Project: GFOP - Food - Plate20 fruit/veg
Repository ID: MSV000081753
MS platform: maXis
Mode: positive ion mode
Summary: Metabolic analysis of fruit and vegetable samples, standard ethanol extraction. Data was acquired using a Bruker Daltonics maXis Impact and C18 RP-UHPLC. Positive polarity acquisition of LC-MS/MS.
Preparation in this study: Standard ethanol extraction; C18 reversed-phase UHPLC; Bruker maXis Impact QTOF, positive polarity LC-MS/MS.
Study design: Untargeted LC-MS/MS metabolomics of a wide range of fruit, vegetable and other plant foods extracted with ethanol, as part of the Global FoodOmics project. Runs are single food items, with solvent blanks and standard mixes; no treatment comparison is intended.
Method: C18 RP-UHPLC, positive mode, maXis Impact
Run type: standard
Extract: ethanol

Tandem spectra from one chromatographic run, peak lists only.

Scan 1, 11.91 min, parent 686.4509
m/z	relative abundance
533.325	6.1
670.778	4.7
671.438	5.3
683.361	4.8
683.481	9.0
683.980	5.6
684.375	9.1
684.475	18.3
684.881	9.1
686.447	100.0

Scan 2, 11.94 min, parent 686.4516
m/z	relative abundance
452.286	6.1
670.793	5.0
671.123	5.2
683.425	6.9
683.475	9.6
683.988	6.4
684.371	9.8
684.471	15.8
686.446	100.0

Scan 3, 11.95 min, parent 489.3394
m/z	relative abundance
158.963	4.3
486.254	6.7
486.753	4.7
487.361	55.7
489.340	100.0

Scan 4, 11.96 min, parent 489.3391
m/z	relative abundance
486.252	3.9
486.395	3.0
486.766	4.6
487.360	36.3
489.339	100.0

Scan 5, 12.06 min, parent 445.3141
m/z	relative abundance
199.074	5.9
442.321	3.9
443.257	3.8
443.334	49.5
445.312	100.0

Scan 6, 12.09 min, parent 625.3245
m/z	relative abundance
289.944	2.4
393.971	4.1
455.981	2.4
475.990	3.5
477.991	4.7
540.007	11.4
541.006	2.3
558.018	5.2
559.517	2.0
622.028	100.0
622.425	6.6
623.030	31.7
623.321	11.5
623.430	2.0
623.520	4.3
625.331	20.3

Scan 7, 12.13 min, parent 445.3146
m/z	relative abundance
199.074	5.3
299.161	3.3
443.335	40.5
445.312	100.0

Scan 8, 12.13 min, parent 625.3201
m/z	relative abundance
413.982	2.4
415.976	2.4
455.990	4.1
475.989	3.5
477.992	2.9
540.008	9.1
541.010	2.9
558.014	4.4
621.429	2.4
622.027	100.0
622.424	5.5
622.504	2.0
623.031	28.6
623.321	13.1
623.407	3.0
623.478	2.1
623.515	2.4

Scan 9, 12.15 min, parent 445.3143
m/z	relative abundance
90.978	3.3
199.076	3.5
327.179	3.2
443.212	3.4
443.333	50.1
445.314	100.0

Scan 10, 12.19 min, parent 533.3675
m/z	relative abundance
158.963	5.2
282.280	8.9
530.275	11.3
530.425	7.3
530.781	5.1
531.277	10.0
531.386	53.5
533.364	100.0

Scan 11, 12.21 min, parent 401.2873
m/z	relative abundance
115.964	4.6
283.267	10.1
399.309	38.4
401.286	100.0

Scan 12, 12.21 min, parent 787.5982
m/z	relative abundance
158.963	3.4
184.073	3.0
187.006	3.4
187.035	100.0
188.040	11.0
205.048	5.4
623.552	11.5
624.557	6.5
625.565	2.6
785.520	4.4
785.568	5.2
786.049	2.8
787.599	69.8

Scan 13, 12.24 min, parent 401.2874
m/z	relative abundance
283.261	11.0
296.293	4.9
399.307	31.2
401.288	100.0

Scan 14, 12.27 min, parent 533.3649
m/z	relative abundance
135.001	6.6
158.963	4.3
282.283	6.9
363.788	4.3
530.282	6.8
530.418	5.4
531.384	43.2
533.367	100.0

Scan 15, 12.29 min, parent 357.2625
m/z	relative abundance
355.280	13.5
355.411	6.1
357.261	100.0

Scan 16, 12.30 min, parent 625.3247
m/z	relative abundance
226.953	2.1
393.970	3.0
415.962	3.3
455.985	2.7
477.991	3.5
540.004	11.5
541.011	3.6
558.020	3.7
621.862	2.3
622.029	100.0
622.424	3.9
622.553	2.3
623.036	24.0
623.321	19.5
623.423	3.5
623.520	6.3
625.324	30.8

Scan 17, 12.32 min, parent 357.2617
m/z	relative abundance
355.287	13.4
357.261	100.0

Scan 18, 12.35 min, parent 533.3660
m/z	relative abundance
158.963	6.6
299.120	3.5
530.282	9.0
530.410	5.5
530.777	3.6
531.262	4.6
531.385	40.6
533.365	100.0

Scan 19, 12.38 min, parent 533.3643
m/z	relative abundance
90.975	6.4
132.983	4.4
135.001	6.4
158.965	4.8
226.947	5.4
530.288	5.3
530.411	4.6
530.781	4.4
531.319	6.3
531.385	36.7
533.366	100.0

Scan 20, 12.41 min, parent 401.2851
m/z	relative abundance
283.264	15.4
399.307	39.6
401.287	100.0

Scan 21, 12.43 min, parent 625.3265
m/z	relative abundance
158.965	2.1
393.976	2.0
455.986	2.6
477.985	3.8
540.008	10.8
540.997	2.1
558.015	3.5
622.028	100.0
622.426	5.0
623.031	24.9
623.314	12.1
623.415	2.7
623.521	5.5
625.330	27.5

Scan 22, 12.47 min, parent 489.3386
m/z	relative abundance
123.076	3.8
486.755	4.1
487.362	44.9
489.340	100.0

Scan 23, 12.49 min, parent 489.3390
m/z	relative abundance
486.257	6.1
487.224	4.3
487.292	6.0
487.362	56.9
489.340	100.0

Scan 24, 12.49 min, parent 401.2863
m/z	relative abundance
132.990	4.2
283.263	11.9
311.297	5.2
399.277	6.3
399.309	22.4
401.288	100.0

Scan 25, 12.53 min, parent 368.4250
m/z	relative abundance
324.327	22.7
368.425	100.0

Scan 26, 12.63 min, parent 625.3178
m/z	relative abundance
158.965	2.1
455.985	2.3
477.988	3.8
540.004	9.9
541.005	2.6
558.014	2.8
622.030	100.0
622.297	2.2
622.422	4.6
623.032	23.9
623.317	10.3
623.419	3.7
623.525	3.7
625.318	23.1

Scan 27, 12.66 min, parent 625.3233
m/z	relative abundance
331.955	2.4
393.966	3.5
475.994	3.6
477.986	4.0
540.006	12.5
541.006	2.8
542.019	2.0
558.015	2.8
622.028	100.0
622.351	2.2
622.426	5.0
623.031	21.0
623.324	15.4
623.412	3.9
623.522	4.9
625.331	26.1

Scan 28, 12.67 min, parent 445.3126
m/z	relative abundance
90.978	2.6
158.963	3.9
417.209	2.7
442.319	3.0
443.297	9.8
443.335	31.0
445.313	100.0

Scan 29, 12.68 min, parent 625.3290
m/z	relative abundance
158.967	2.8
226.952	3.0
475.997	4.7
477.985	5.4
540.011	13.9
558.024	2.9
622.027	100.0
622.407	2.6
623.030	31.7
623.323	16.2
623.425	5.0
623.523	4.4
625.336	25.7

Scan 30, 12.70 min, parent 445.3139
m/z	relative abundance
199.075	4.3
443.335	54.3
445.315	100.0

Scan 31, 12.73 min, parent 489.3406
m/z	relative abundance
486.259	4.0
486.345	4.9
486.382	6.0
487.252	5.0
487.358	42.5
489.342	100.0

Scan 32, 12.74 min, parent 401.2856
m/z	relative abundance
283.260	5.5
399.261	4.9
399.308	28.4
401.287	100.0

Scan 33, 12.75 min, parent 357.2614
m/z	relative abundance
355.279	16.8
357.261	100.0

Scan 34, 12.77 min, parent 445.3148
m/z	relative abundance
115.966	2.8
443.295	10.1
443.335	27.0
445.314	100.0

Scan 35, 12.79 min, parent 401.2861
m/z	relative abundance
283.263	6.5
399.309	27.1
401.288	100.0

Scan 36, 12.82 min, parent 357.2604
m/z	relative abundance
355.284	13.4
357.261	100.0

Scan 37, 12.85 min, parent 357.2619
m/z	relative abundance
354.410	4.8
355.133	4.9
355.283	18.2
357.262	100.0

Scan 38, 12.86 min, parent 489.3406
m/z	relative abundance
90.977	4.0
486.255	6.2
486.381	5.8
487.360	45.1
489.340	100.0

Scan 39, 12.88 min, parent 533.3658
m/z	relative abundance
158.965	9.3
530.284	5.4
530.372	4.1
530.768	4.4
531.271	5.6
531.385	49.7
533.367	100.0

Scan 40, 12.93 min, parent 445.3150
m/z	relative abundance
199.076	5.7
442.323	3.6
442.360	3.3
443.338	40.1
445.314	100.0

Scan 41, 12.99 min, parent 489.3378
m/z	relative abundance
90.981	4.6
132.986	4.4
486.252	7.0
486.382	4.5
487.362	44.0
489.340	100.0

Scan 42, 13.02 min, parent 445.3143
m/z	relative abundance
299.159	3.3
443.252	3.8
443.334	33.3
445.314	100.0

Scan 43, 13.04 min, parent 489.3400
m/z	relative abundance
158.962	5.5
216.922	4.2
486.751	5.6
487.258	4.9
487.361	34.1
489.341	100.0

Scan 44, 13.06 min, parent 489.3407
m/z	relative abundance
371.171	4.6
486.250	5.2
487.222	4.6
487.294	6.2
487.361	26.9
489.340	100.0

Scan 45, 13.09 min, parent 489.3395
m/z	relative abundance
80.947	8.2
486.251	5.5
486.757	10.3
487.360	49.0
489.342	100.0

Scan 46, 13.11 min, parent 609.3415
m/z	relative abundance
226.951	0.8
607.079	0.9
607.325	13.8
607.397	1.4
607.534	1.1
609.340	100.0

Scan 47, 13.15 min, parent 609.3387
m/z	relative abundance
158.961	2.7
200.951	37.5
226.952	3.6
336.926	8.1
565.124	2.2
577.816	2.9
586.990	3.0
596.073	2.6
598.656	2.2
606.331	3.4
606.380	2.6
607.092	3.1
607.325	10.3
607.399	2.7
607.735	2.4
607.830	3.1
609.339	100.0

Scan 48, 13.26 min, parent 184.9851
m/z	relative abundance
56.945	5.9
97.969	82.7
98.969	6.1
113.964	42.2
114.965	7.0
115.979	10.4
116.971	100.0
117.979	27.1
118.942	25.1
118.967	32.8
119.973	8.6
126.967	34.2
127.973	10.4
128.938	7.9
128.963	17.4
131.974	18.2
136.953	11.4
141.959	11.0
